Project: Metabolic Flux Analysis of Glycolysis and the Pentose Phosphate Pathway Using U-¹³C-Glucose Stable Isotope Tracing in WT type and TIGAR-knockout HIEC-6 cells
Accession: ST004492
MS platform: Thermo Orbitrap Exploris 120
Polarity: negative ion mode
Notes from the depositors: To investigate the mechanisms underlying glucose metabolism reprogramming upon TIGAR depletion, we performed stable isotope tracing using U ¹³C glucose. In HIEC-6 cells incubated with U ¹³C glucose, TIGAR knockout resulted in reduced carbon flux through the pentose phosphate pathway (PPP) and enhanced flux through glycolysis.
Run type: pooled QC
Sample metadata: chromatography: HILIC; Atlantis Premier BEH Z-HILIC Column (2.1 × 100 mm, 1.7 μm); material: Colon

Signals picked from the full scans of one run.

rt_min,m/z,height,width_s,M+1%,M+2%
8.59,168.989,1.1e6,4,-,-
8.61,223.028,1.1e6,64,-,-
8.62,112.052,2.0e5,13,-,-
8.63,271.940,1.7e5,127,-,-
8.65,146.966,3.5e5,2,-,-
8.66,176.895,2.5e5,3,-,-
8.66,73.029,2.2e5,4,-,-
8.68,119.947,3.0e5,12,-,-
8.68,172.958,2.1e5,7,-,-
8.68,246.981,1.8e5,83,-,-
8.69,176.895,2.5e5,3,-,-
8.69,73.029,2.2e5,2,-,-
8.70,143.991,2.4e5,1,-,-
8.71,141.017,1.0e6,2,-,-
8.71,195.906,8.4e5,2,-,-
8.72,146.966,4.0e5,5,-,-
8.72,143.991,2.3e5,12,-,-
8.73,73.029,2.3e5,1,-,-
8.73,176.895,2.2e5,3,-,-
8.74,141.017,1.0e6,1,-,-
8.75,119.947,3.0e5,4,-,-
8.75,154.947,2.9e5,11,-,-
8.78,114.934,4.7e5,13,-,-
8.78,141.017,1.1e6,6,-,-
8.79,168.989,1.2e6,14,-,-
8.79,119.947,3.2e5,2,-,-
8.82,99.926,1.8e5,9,-,-
8.83,176.895,2.0e5,20,-,-
8.85,158.939,5.6e5,2,-,-
8.86,154.947,2.9e5,2,-,-
8.87,192.911,2.5e5,4,-,-
8.87,146.966,5.3e5,9,-,-
8.87,101.061,3.0e5,22,-,-
8.88,114.934,4.5e5,4,-,-
8.91,85.004,2.4e5,18,-,-
8.91,192.911,2.1e5,1,-,-
8.92,154.947,3.2e5,5,-,-
8.92,146.966,4.8e5,1,-,-
8.92,239.060,3.9e5,32,-,-
8.92,112.986,1.8e5,14,-,-
8.93,192.911,2.3e5,3,-,-
8.93,99.926,1.9e5,17,-,-
8.94,73.029,2.6e5,11,-,-
8.95,172.958,2.5e5,13,-,-
8.95,112.052,2.4e5,18,-,-
8.96,168.989,1.3e6,8,-,-
8.98,168.989,1.3e6,4,-,-
8.99,114.934,4.5e5,5,-,-
9.01,146.966,5.7e5,1,-,-
9.01,114.934,4.4e5,2,-,-
9.01,73.029,2.7e5,8,-,-
9.04,146.966,5.4e5,3,-,-
9.04,119.947,3.9e5,2,-,-
9.04,239.060,4.4e5,9,-,-
9.05,160.936,2.5e5,1,-,-
9.05,168.989,1.4e6,3,-,-
9.05,141.017,9.5e5,7,-,-
9.07,119.947,3.7e5,1,-,-
9.08,168.989,1.3e6,4,-,-
9.09,141.017,9.6e5,7,-,-
9.09,119.947,4.0e5,3,-,-
9.09,92.928,2.3e5,28,-,-
9.10,136.892,9.1e5,83,-,-
9.10,135.895,3.6e5,75,-,-
9.10,192.911,2.1e5,7,-,-
9.11,146.966,6.1e5,4,-,-
9.12,114.934,4.3e5,4,-,-
9.13,192.911,1.9e5,24,-,-
9.14,146.966,5.9e5,2,-,-
9.14,159.939,1.8e5,3,-,-
9.15,114.934,4.1e5,1,-,-
9.16,114.934,4.5e5,20,-,-
9.16,119.947,4.1e5,2,-,-
9.16,163.840,1.9e5,11,-,-
9.17,73.029,2.5e5,6,-,-
9.18,168.989,1.3e6,4,-,-
9.19,160.935,3.7e5,9,-,-
9.19,253.217,2.5e5,51,-,-
9.19,92.928,2.4e5,5,-,-
9.20,384.972,1.1e6,148,-,-
9.20,160.936,3.6e5,2,-,-
9.21,141.017,9.6e5,1,-,-
9.21,112.986,2.1e5,3,-,-
9.22,160.936,4.0e5,1,-,-
9.22,85.004,2.6e5,22,-,-
9.22,159.939,1.8e5,8,-,-
9.23,119.947,4.2e5,5,-,-
9.23,212.075,3.2e5,92,-,-
9.23,227.202,1.9e5,51,-,-
9.23,92.928,2.3e5,3,-,-
9.24,168.989,1.4e6,1,-,-
9.24,141.017,1.0e6,3,-,-
9.24,283.264,5.5e5,63,-,-
9.25,101.061,3.1e5,19,-,-
9.25,256.846,1.8e5,43,-,-
9.25,160.935,3.8e5,2,-,-
9.26,118.927,2.6e5,11,-,-
9.26,224.028,3.1e5,50,-,-
9.28,255.233,1.5e6,67,-,-
9.28,94.981,2.3e5,33,-,-
9.28,112.052,1.9e5,2,-,-
9.29,160.936,4.2e5,2,-,-
9.29,293.175,1.9e5,51,-,-
9.29,146.966,6.9e5,4,-,-
9.29,119.947,4.4e5,4,-,-
9.30,225.025,2.2e5,48,-,-
9.30,92.928,2.1e5,2,-,-
9.30,99.926,1.8e5,8,-,-
9.31,160.936,4.4e5,2,-,-
9.32,112.052,2.0e5,12,7,-
9.33,141.017,1.1e6,2,-,-
9.33,119.947,4.4e5,3,-,-
9.33,92.928,2.3e5,3,-,-
9.33,270.135,2.1e5,70,-,-
9.33,160.936,4.1e5,2,-,-
9.36,141.017,1.0e6,2,-,-
9.37,239.060,4.8e5,24,-,-
9.37,172.958,3.0e5,10,-,-
9.38,141.017,1.0e6,4,-,-
9.38,94.981,2.1e5,8,-,-
9.40,168.989,1.4e6,13,-,-
9.41,154.947,3.8e5,29,-,-
9.41,73.029,2.5e5,4,-,-
9.41,146.966,7.1e5,7,-,-
9.41,119.947,4.3e5,5,-,-
9.41,92.928,2.7e5,8,-,-
9.41,165.837,1.8e5,19,-,-
9.42,158.939,7.0e5,18,-,-
9.43,146.966,6.3e5,2,-,-
9.43,256.236,2.8e5,54,10,-
9.44,160.936,4.4e5,6,-,-
9.44,141.017,9.7e5,4,-,-
9.45,85.004,2.0e5,3,-,-
9.45,112.986,2.0e5,14,-,-
9.46,119.947,4.5e5,2,-,-
9.46,99.926,1.7e5,10,-,-
9.47,112.986,1.8e5,2,-,-
9.48,158.939,6.6e5,4,-,-
9.48,209.155,3.8e5,42,-,-
9.48,160.936,4.2e5,2,-,-
9.49,239.060,4.7e5,2,-,-
9.49,118.927,2.5e5,3,-,-
9.49,117.929,1.0e6,21,-,-
9.49,119.947,4.4e5,2,-,-
9.49,281.249,2.9e5,67,-,-
9.49,253.145,2.2e5,40,-,-
9.49,238.913,1.8e5,37,-,-
9.50,94.981,1.9e5,2,-,-
9.52,120.032,1.8e5,32,-,-
9.68,120.032,1.8e5,3,-,-
9.70,120.032,1.8e5,2,-,-
9.76,120.032,1.7e5,1,-,-
9.78,120.032,1.8e5,1,-,-
9.88,120.032,1.8e5,1,-,-
9.95,120.032,1.8e5,4,-,-
